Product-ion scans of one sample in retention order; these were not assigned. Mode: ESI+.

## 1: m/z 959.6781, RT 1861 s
m/z;intensité
860.6094;100
861.6121;45
284.0678;18
646.2722;11
389.8046;11
915.6514;10
941.6617;9
335.1595;8
448.8030;7
842.5956;7
418.6578;6
798.6068;6
736.5249;6
298.8963;6
885.0212;5
828.6229;5
646.4924;5
644.8015;5
617.4160;5
329.7290;5
579.0952;5
830.6727;5
454.4324;5
422.1609;5
511.4185;5
605.7328;4
772.6644;4
267.7767;4

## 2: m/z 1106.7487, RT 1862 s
m/z;intensité
959.6777;100
960.6797;53
913.6712;48
860.6107;39
1062.7192;24
914.6730;24
814.6046;21
1095.7910;17
861.6120;17
1063.7219;16
842.5974;15
683.3738;13
838.4717;12
941.6703;12
869.6441;11
815.6052;9
942.6697;8
915.6463;8
389.7775;8
824.5875;8
916.6520;7
843.6035;7
798.6102;7
1009.7778;7
537.7423;7
870.6474;7
646.2581;6
536.3058;6

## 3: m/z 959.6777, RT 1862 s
m/z;intensité
860.6093;100
861.6133;47
284.0668;19
389.7854;18
798.6069;14
842.5953;14
646.2457;14
448.7817;13
389.7430;9
809.8212;9
329.7189;8
468.7527;7
761.0175;7
449.8430;6
417.1172;6
557.1759;6
460.2980;6
552.5239;6
612.1853;6
450.2411;6
308.2986;6
303.1425;6
261.7714;5
373.4235;5

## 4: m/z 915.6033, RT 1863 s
m/z;intensité
753.5496;100
754.5531;89
755.5561;22
756.5552;4
284.0667;3
571.3110;2
646.2332;2
809.8276;1
389.7747;1
389.8030;1
373.4396;1
448.7775;1
572.3105;1
389.7469;1
646.3452;1
661.7133;1

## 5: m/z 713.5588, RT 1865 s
m/z;intensité
369.2646;100
327.2903;35
355.2850;14
435.3117;10
284.0668;10
299.2587;10
551.5031;9
325.2741;9
453.3217;9
646.2712;8
389.7845;7
471.3318;5
418.6785;5
383.2800;4
448.7981;4
335.1772;4
544.8747;4
329.7260;3
415.4667;3
334.8331;3
257.2912;3
321.6949;3
211.7950;3
375.3342;3
222.8907;3
312.3255;3
569.8990;3
195.0858;3

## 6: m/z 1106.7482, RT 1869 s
m/z;intensité
959.6769;100
960.6791;56
913.6722;47
860.6100;39
914.6729;31
1062.7181;26
814.6037;23
861.6110;21
838.4688;16
961.6855;16
941.6684;15
683.3771;14
1063.7244;14
869.6472;12
842.5961;12
646.2932;11
824.5873;11
815.6072;11
1096.7594;10
915.6503;9
389.8028;9
1009.8373;8
942.6700;8
870.6489;8
839.4720;7
691.4045;7
916.6583;7
798.6085;6

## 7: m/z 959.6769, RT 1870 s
m/z;intensité
860.6099;100
861.6110;50
284.0660;17
389.7809;12
646.2693;10
814.6036;8
809.8160;8
798.6057;7
915.6472;6
389.8101;6
448.7971;5
833.9376;5
389.7485;5
257.3167;5
942.6639;5
456.3006;5
464.8319;5
715.8997;5
716.3855;5
849.5628;4
720.3329;4
329.7287;4
313.2374;4
529.1403;4
481.7482;4
481.7184;4
565.5022;4
630.6989;4

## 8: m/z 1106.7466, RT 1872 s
m/z;intensité
959.6780;100
960.6802;63
913.6714;45
860.6093;36
914.6764;33
861.6129;23
1062.7136;22
1095.6378;20
814.6031;19
961.6856;18
842.5973;16
941.6652;14
838.4688;14
1063.7162;14
815.6061;12
683.3720;10
942.6669;10
798.6139;9
536.3042;9
691.4024;8
869.6454;8
915.6504;8
646.3163;8
824.5881;8
974.1232;7
389.8110;7
843.6069;7
1009.8651;7

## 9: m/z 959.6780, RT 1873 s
m/z;intensité
860.6087;100
861.6119;55
284.0663;17
646.3093;14
389.7685;13
842.5998;10
448.8236;10
941.6550;9
809.8102;9
799.6179;7
774.9476;6
537.7610;6
734.5001;6
798.6057;6
915.6439;6
628.4456;6
840.2518;6
816.4972;5
796.5530;5
287.9453;5
395.9090;5
511.8901;5
759.5615;5
321.6726;5
793.1754;5
257.9760;5
943.9412;5
418.6664;4

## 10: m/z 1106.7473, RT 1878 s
m/z;intensité
959.6782;100
960.6787;52
913.6731;44
860.6093;36
914.6779;29
1096.3561;26
861.6121;20
683.3739;18
1062.7144;18
814.6014;18
961.6806;15
974.0948;14
646.3346;14
842.5945;11
1063.7246;11
389.8079;11
941.6704;10
815.6049;10
1009.8952;10
824.5781;9
838.4661;8
448.8453;8
915.6510;8
843.6025;8
614.3503;8
329.7655;8
691.4028;7
389.7917;7

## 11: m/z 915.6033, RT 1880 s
m/z;intensité
753.5491;100
754.5528;44
755.5564;11
571.3083;2
284.0674;2
389.8022;2
646.3268;2
659.5201;1
809.8313;1

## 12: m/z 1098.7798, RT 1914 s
m/z;intensité
985.6934;100
986.6965;62
886.6238;35
939.6887;21
887.6232;19
1096.8361;17
1054.7494;16
974.0717;15
389.7435;13
840.6190;10
967.6882;10
804.4916;10
868.6020;10
840.3178;10
646.2161;9
941.6687;9
1055.7527;9
968.7048;9
921.6849;9
940.6949;8
809.8423;8
840.4760;7
716.0001;7
329.6949;7
670.9670;7
830.6312;7
617.3766;6
629.4545;6

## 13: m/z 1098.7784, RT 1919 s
m/z;intensité
985.6937;100
986.6964;53
886.6255;34
1095.4407;19
1054.7495;18
887.6290;17
939.6923;16
967.6837;15
804.4874;13
940.6865;13
649.3901;10
646.2191;10
974.0838;10
840.6207;9
1055.7428;9
941.6629;9
448.7608;9
968.6860;7
536.3060;7
868.6144;7
840.4343;7
1009.7130;7
329.7018;7
786.4769;6
580.3690;5
389.7557;5
895.6563;5
468.3166;5

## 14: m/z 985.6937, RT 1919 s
m/z;intensité
886.6254;100
887.6281;55
284.0669;16
974.0621;15
389.7765;10
941.6685;9
646.1978;9
448.7512;8
840.4554;8
825.6210;8
967.6787;7
612.9578;6
840.6241;6
830.6647;6
735.5964;6
472.6709;5
536.3032;5
695.8922;5
650.5771;5
707.1393;5
369.7245;5
980.5539;5
321.1477;5
350.0472;5
824.6326;5
909.7062;4
586.9518;4
594.2063;4

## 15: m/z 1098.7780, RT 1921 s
m/z;intensité
985.6924;100
986.6964;55
886.6264;35
939.6878;24
1054.7480;16
887.6273;16
1095.5348;15
804.4854;13
967.6823;12
1055.7522;11
940.6951;11
941.6697;10
868.6188;10
840.6215;10
1009.6712;7
649.3905;7
691.3992;6
646.1949;6
841.6170;6
895.6594;6
968.6878;6
467.2867;5
389.7813;5
850.6044;5
824.6365;5
448.7470;4
418.6523;4
942.6750;4

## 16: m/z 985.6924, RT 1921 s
m/z;intensité
886.6245;100
887.6275;49
824.6268;21
868.6157;16
284.0670;14
974.0673;13
825.6316;10
646.1772;10
785.5779;9
842.5959;8
739.5748;8
389.7882;7
448.7319;6
809.8255;6
715.9455;5
961.8162;5
407.2508;5
597.0048;5
941.6591;5
627.3817;5
719.2688;5
373.4410;5
872.1188;5
729.1640;5
459.2534;5
609.1309;5
777.0460;5
840.4557;4

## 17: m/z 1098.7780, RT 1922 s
m/z;intensité
985.6928;100
986.6965;54
886.6241;31
939.6879;22
887.6280;19
1054.7488;16
987.7003;15
804.4860;15
940.6893;12
967.6835;11
840.6200;11
1055.7518;11
868.6155;10
968.6868;8
649.3893;8
1095.8340;8
941.6621;8
942.6694;7
691.4025;6
536.3051;6
580.3690;5
974.0619;5
850.6044;5
786.4730;5
869.6168;4
841.6234;4
824.6328;4
650.3922;4

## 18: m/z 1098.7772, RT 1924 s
m/z;intensité
985.6927;100
986.6959;58
886.6241;33
939.6874;22
1054.7491;18
887.6281;18
987.6992;16
967.6833;13
940.6906;13
1055.7520;12
804.4846;12
840.6183;10
649.3901;9
868.6149;9
968.6838;9
691.3999;8
941.6597;7
580.3688;6
536.3064;5
942.6682;5
805.4902;5
869.6165;5
850.6008;5
888.6304;5
841.6235;5
895.6599;5
1096.4847;4
786.4738;4

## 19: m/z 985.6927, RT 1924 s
m/z;intensité
886.6243;100
887.6285;46
824.6262;20
868.6128;17
825.6284;10
785.5764;9
739.5688;8
941.6636;7
284.0668;7
869.6194;6
842.5968;6
840.6176;6
974.0729;5
626.4871;4
646.1916;4
592.3331;4
536.3058;4
437.2389;4
786.5839;3
843.6012;3
691.4005;3
809.8265;3
448.7473;3
389.7800;3
942.6705;3
537.7213;3
586.2643;3
923.0986;3

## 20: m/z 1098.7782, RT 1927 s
m/z;intensité
985.6926;100
986.6962;59
886.6249;35
939.6873;25
887.6278;19
1054.7496;18
987.6998;16
940.6899;12
804.4847;12
967.6827;11
1055.7532;11
840.6190;11
649.3900;9
691.3997;8
868.6147;8
941.6641;7
968.6863;7
841.6209;6
895.6590;5
888.6313;5
786.4736;5
942.6675;5
536.3060;5
580.3682;5
805.4866;5
824.6319;5
869.6181;5
850.6047;5

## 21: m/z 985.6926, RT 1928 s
m/z;intensité
886.6248;100
887.6281;44
824.6244;19
868.6138;14
825.6290;11
869.6151;8
840.6207;7
785.5776;7
941.6629;6
592.3326;6
842.5964;5
284.0665;5
739.5706;5
740.5712;5
843.5954;4
942.6693;4
536.3080;4
974.1140;3
841.6192;3
626.4923;3
767.5681;3
786.5799;3
646.1820;3
691.3972;2
437.2365;2
418.6862;2
448.7374;2
389.7313;2

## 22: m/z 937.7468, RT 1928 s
m/z;intensité
657.5067;100
658.5102;35
659.5229;26
655.4912;18
337.2355;17
656.4936;12
660.5259;8
339.2520;7
641.5119;7
284.0668;5
654.4788;4
338.2400;4
653.4764;4
389.7555;3
646.1964;3
329.6916;3
448.7473;3
642.5168;2
335.2211;2
643.5192;2
623.4966;2
373.4453;2
809.8383;2
639.5001;2
335.1678;2
284.1668;1
836.6061;1
481.9353;1

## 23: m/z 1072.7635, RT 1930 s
m/z;intensité
959.6776;100
960.6805;45
860.6097;34
913.6716;22
1028.7339;17
861.6121;15
941.6679;12
814.6029;11
804.4854;11
1029.7391;10
914.6759;9
649.3911;9
915.6503;9
691.4009;7
842.5994;6
942.6716;6
869.6455;6
815.6075;6
824.5897;5
916.6538;5
592.3339;4
355.0704;4
536.3088;4
389.7697;4
1036.7439;3
974.0579;3
798.6096;3
805.4864;3

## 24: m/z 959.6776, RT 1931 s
m/z;intensité
860.6091;100
861.6124;45
798.6091;17
842.6006;17
799.6119;10
284.0670;8
915.6524;8
759.5606;7
843.6013;6
816.5836;6
814.5991;6
389.7934;5
646.2095;5
713.5567;5
809.8408;4
389.8497;4
824.5814;4
389.7677;4
741.5557;4
586.0688;4
830.6694;4
389.7432;4
815.6074;3
809.5087;3
501.6943;3
536.3078;3
329.6987;3
840.4790;3

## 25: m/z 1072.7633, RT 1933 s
m/z;intensité
959.6776;100
960.6801;55
860.6099;31
913.6725;22
1028.7351;18
861.6121;16
941.6673;12
814.6038;12
804.4862;11
914.6738;11
1029.7372;11
649.3901;9
842.5969;9
915.6508;9
691.4008;7
942.6689;6
815.6061;6
536.3055;5
869.6453;5
824.5892;5
798.6132;5
786.4738;5
580.3696;5
916.6557;4
592.3347;4
843.6002;4
805.4876;4
467.2860;3

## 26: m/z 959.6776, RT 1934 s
m/z;intensité
860.6094;100
861.6120;44
798.6097;18
842.5995;17
759.5604;9
799.6113;8
915.6535;8
284.0670;7
843.6000;7
814.6073;5
816.5850;5
713.5543;5
646.1953;5
389.7788;4
916.6520;4
923.6445;3
760.5657;3
536.3070;3
815.6263;3
691.4025;3
809.8558;3
418.6786;3
329.6943;3
617.3310;3
741.5457;3
437.2371;3
592.3359;3
830.6408;3

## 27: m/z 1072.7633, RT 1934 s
m/z;intensité
959.6777;100
960.6800;55
860.6098;34
913.6729;23
861.6125;20
1028.7347;18
961.6844;17
804.4854;13
941.6660;12
914.6744;11
842.5992;11
1029.7367;10
814.6045;10
915.6488;9
649.3909;9
942.6713;8
691.4005;7
805.4891;6
916.6562;6
798.6113;5
536.3049;5
815.6052;5
843.6051;5
786.4742;4
580.3690;4
862.6179;4
824.5828;4
592.3328;3

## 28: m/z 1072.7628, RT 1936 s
m/z;intensité
959.6774;100
960.6799;52
860.6095;36
913.6721;22
1028.7341;18
861.6121;17
941.6658;13
804.4855;13
914.6754;13
1029.7374;11
814.6024;10
915.6489;10
842.5975;8
649.3904;8
942.6681;7
691.4003;6
815.6064;5
869.6436;5
824.5865;5
536.3077;5
798.6122;5
580.3691;4
916.6505;4
786.4750;4
467.2847;4
805.4878;4
843.6005;4
592.3328;4

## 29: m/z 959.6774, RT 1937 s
m/z;intensité
860.6093;100
861.6121;44
798.6092;20
842.5978;14
915.6503;10
799.6116;8
843.5999;7
759.5633;7
284.0674;7
816.5803;5
713.5604;5
814.6060;5
691.3989;5
389.7644;4
646.2596;4
536.3022;4
760.5616;4
592.3339;3
809.8549;3
840.5203;3
815.6129;3
329.7230;3
600.4726;3
817.5844;2
935.8691;2
437.2380;2
280.8444;2
389.7855;2

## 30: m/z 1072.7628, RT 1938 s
m/z;intensité
959.6779;100
960.6804;56
860.6098;31
913.6724;24
861.6121;18
961.6832;17
1028.7340;16
804.4860;13
941.6664;11
1029.7374;11
914.6758;11
915.6469;9
814.6047;9
649.3893;9
842.5977;8
691.4003;6
942.6702;6
536.3076;6
916.6520;5
786.4744;5
815.6085;5
805.4883;5
843.6024;5
580.3685;5
467.2839;4
869.6442;4
824.5896;4
862.6157;4

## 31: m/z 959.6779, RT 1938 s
m/z;intensité
860.6089;100
861.6120;47
941.6671;11
915.6488;8
798.6126;7
842.6004;6
916.6540;4
536.3082;4
691.4030;4
284.0668;4
942.6707;4
843.6010;4
759.5610;3
815.6075;3
799.6117;3
814.6036;3
646.2552;3
592.3318;2
389.7706;2
741.5464;2
673.3907;2
809.8481;2
418.6779;2
600.4751;2
830.6216;2
373.4469;2
437.2399;2
257.3249;2

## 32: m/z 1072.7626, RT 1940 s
m/z;intensité
959.6779;100
960.6802;58
860.6094;35
913.6719;24
961.6836;20
1028.7345;19
861.6117;17
914.6755;14
814.6030;12
941.6656;12
804.4848;11
1029.7366;11
649.3912;10
842.5970;9
915.6452;9
942.6693;9
691.3998;7
786.4772;6
536.3058;5
815.6064;5
916.6533;5
355.0717;5
862.6166;5
798.6141;5
869.6478;4
805.4911;4
592.3349;4
580.3701;4

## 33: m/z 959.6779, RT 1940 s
m/z;intensité
860.6093;100
861.6125;45
798.6094;20
842.5986;15
799.6151;9
759.5588;8
389.7669;7
284.0670;7
915.6492;7
843.6021;5
816.5784;5
646.2653;5
713.5535;5
418.6940;4
814.6008;4
472.6626;4
760.5618;3
916.6511;3
789.0044;3
536.3068;3
809.8533;3
448.7974;3
715.9901;3
335.1840;3
761.6317;2
541.6619;2
329.7313;2
645.5242;2

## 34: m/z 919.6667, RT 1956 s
m/z;intensité
591.5217;100
772.5954;60
773.5972;28
592.5240;28
284.0672;22
389.7491;17
646.3248;16
609.5298;14
329.1493;13
448.8390;12
573.5120;11
812.6426;10
840.5432;10
389.7754;9
472.6552;9
477.5541;9
531.4893;9
418.6871;8
726.5952;8
373.4595;8
638.4848;8
755.5887;7
382.6678;7
610.5298;7
570.5445;7
860.6168;6
814.9388;6
329.7590;6

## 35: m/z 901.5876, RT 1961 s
m/z;intensité
739.5336;100
740.5369;45
741.5398;10
571.3118;3
284.0671;2
740.4035;2
389.7661;1
646.2978;1
418.7058;1

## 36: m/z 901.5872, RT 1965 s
m/z;intensité
739.5338;100
740.5373;42
741.5410;11
571.3107;2
284.0666;2
740.4064;1
389.7750;1

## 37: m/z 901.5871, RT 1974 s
m/z;intensité
739.5334;100
740.5369;59
741.5408;15
742.5431;3
571.3091;2
740.4037;2
284.0668;1
739.6696;1

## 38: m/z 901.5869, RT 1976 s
m/z;intensité
739.5337;100
740.5369;54
741.5405;14
571.3104;2
742.5433;2
740.4028;1
740.9874;1
739.6699;1
284.0663;1

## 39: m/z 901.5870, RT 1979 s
m/z;intensité
739.5335;100
740.5367;80
741.5398;19
742.5426;3
571.3091;3
740.4020;2
739.6701;1
284.0672;1
572.3121;1

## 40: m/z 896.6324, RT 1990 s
m/z;intensité
699.5414;100
387.2749;75
681.5306;50
369.2646;44
284.0664;19
389.7870;10
717.5476;10
861.5956;10
646.3122;10
613.4773;7
448.8311;7
841.0459;6
329.7525;6
389.7452;6
389.7531;6
809.8742;6
694.8229;6
335.2011;6
548.5803;6
777.5169;6
793.3189;6
350.7965;5
796.2472;5
389.8230;5
282.1192;5
755.5300;5
781.9786;5
314.3521;5

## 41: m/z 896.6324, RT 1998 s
m/z;intensité
699.5417;100
387.2745;67
369.2645;42
681.5308;41
284.0668;15
861.5939;9
389.7569;9
646.3121;8
472.6800;8
335.1953;7
418.7063;7
389.8127;7
840.3127;7
809.8622;6
410.9477;5
373.3994;4
671.1556;4
671.1880;4
318.3652;4
480.2532;4
292.7306;4
654.7952;4
260.2789;4
370.7805;4
583.6035;4
633.3151;4
435.1603;4
295.0432;4

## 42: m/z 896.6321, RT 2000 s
m/z;intensité
699.5409;100
387.2748;66
681.5309;48
369.2644;46
284.0677;18
861.5948;13
389.7634;11
646.3269;9
717.5557;9
448.8360;8
840.4824;7
472.6817;7
389.7967;6
329.7572;6
874.8502;6
418.7076;6
789.0058;6
840.3237;6
878.2936;5
353.7112;5
631.7703;5
245.7619;5
376.3597;5
662.9977;4
684.5182;4
462.6717;4
259.7649;4
411.1756;4

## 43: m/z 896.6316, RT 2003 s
m/z;intensité
699.5416;100
387.2745;75
369.2643;47
681.5306;41
284.0667;18
389.7838;14
861.5985;11
646.3043;10
472.6753;8
329.7460;7
448.8206;6
418.7078;6
700.7059;6
257.2850;6
840.4729;5
462.2107;5
717.5544;5
759.6878;5
776.7368;5
686.8340;5
257.8089;5
537.8054;4
613.4498;4
400.2563;4

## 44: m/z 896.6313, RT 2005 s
m/z;intensité
699.5419;100
387.2749;70
369.2643;49
681.5303;43
284.0665;20
389.7599;13
448.8023;10
646.2764;10
861.5961;10
472.6941;9
809.8666;8
537.8235;7
329.7331;7
769.7158;6
797.4377;6
873.8983;6
552.6807;6
504.4111;6
257.2966;5
696.5789;5
639.2747;5
462.9065;5
423.1700;5
302.3665;5
652.6353;5
377.4085;5
588.4144;4
882.5379;4

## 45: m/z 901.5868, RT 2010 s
m/z;intensité
739.5336;100
740.5367;52
741.5399;12
571.3097;2
742.5419;2
740.4028;1

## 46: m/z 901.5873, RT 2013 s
m/z;intensité
739.5338;100
740.5371;68
741.5400;17
742.5408;3
571.3106;2
740.4256;1
284.0666;1
572.3137;1
739.6425;1

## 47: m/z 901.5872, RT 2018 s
m/z;intensité
739.5339;100
740.5370;52
741.5405;13
571.3101;3
742.5436;2
740.4020;2
284.0673;1
741.4515;1
739.6696;1

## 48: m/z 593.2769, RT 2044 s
m/z;intensité
533.2557;100
534.2596;34
284.0666;25
389.8144;22
207.7627;12
389.7643;11
472.6737;10
389.7888;10
590.6623;8
225.1624;8
173.0361;7
286.1407;7
202.8171;7
471.3244;7
343.6587;7
285.8089;6
201.7764;6
190.8533;6
563.1406;6
348.0128;6
178.2303;6

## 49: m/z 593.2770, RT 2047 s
m/z;intensité
533.2555;100
534.2584;29
284.0667;20
389.7569;16
448.8666;9
207.7594;9
389.8094;7
257.3197;7
373.4508;6
418.6734;6
366.7463;6
204.8539;6
257.2729;6
329.7770;6
227.9786;6
303.8847;6
586.1044;6
170.1494;5
213.8563;5
454.3137;5
519.1976;5
360.7324;5
154.8448;5
215.8419;5
207.0865;5

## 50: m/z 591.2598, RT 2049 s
m/z;intensité
533.2532;100
534.2593;19
284.0653;18
389.7794;18
448.8802;13
472.6837;10
207.7625;8
329.7876;8
335.2058;8
587.9706;8
453.2399;7
373.4522;7
235.2730;7
418.7101;7
220.8653;7
478.0891;7
398.9657;6
214.1659;6
491.9483;6
182.8137;6
172.0962;5
515.7103;5

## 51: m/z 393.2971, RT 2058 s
m/z;intensité
281.1719;100
149.0233;24
284.0666;17
389.7650;12
282.1746;11
150.0268;11
207.7554;9
373.4171;7
389.8018;6
145.0362;6
348.3361;6
258.8930;6
389.7231;6
265.9606;6
107.8589;6
237.2405;5
334.9185;5
307.0002;5
257.3211;5
236.1230;5
198.1206;5
101.9109;5
163.1761;5
370.1647;4
389.8177;4
388.7624;4
105.1394;4
310.1538;4

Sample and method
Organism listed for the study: Actinobacteria
Dataset: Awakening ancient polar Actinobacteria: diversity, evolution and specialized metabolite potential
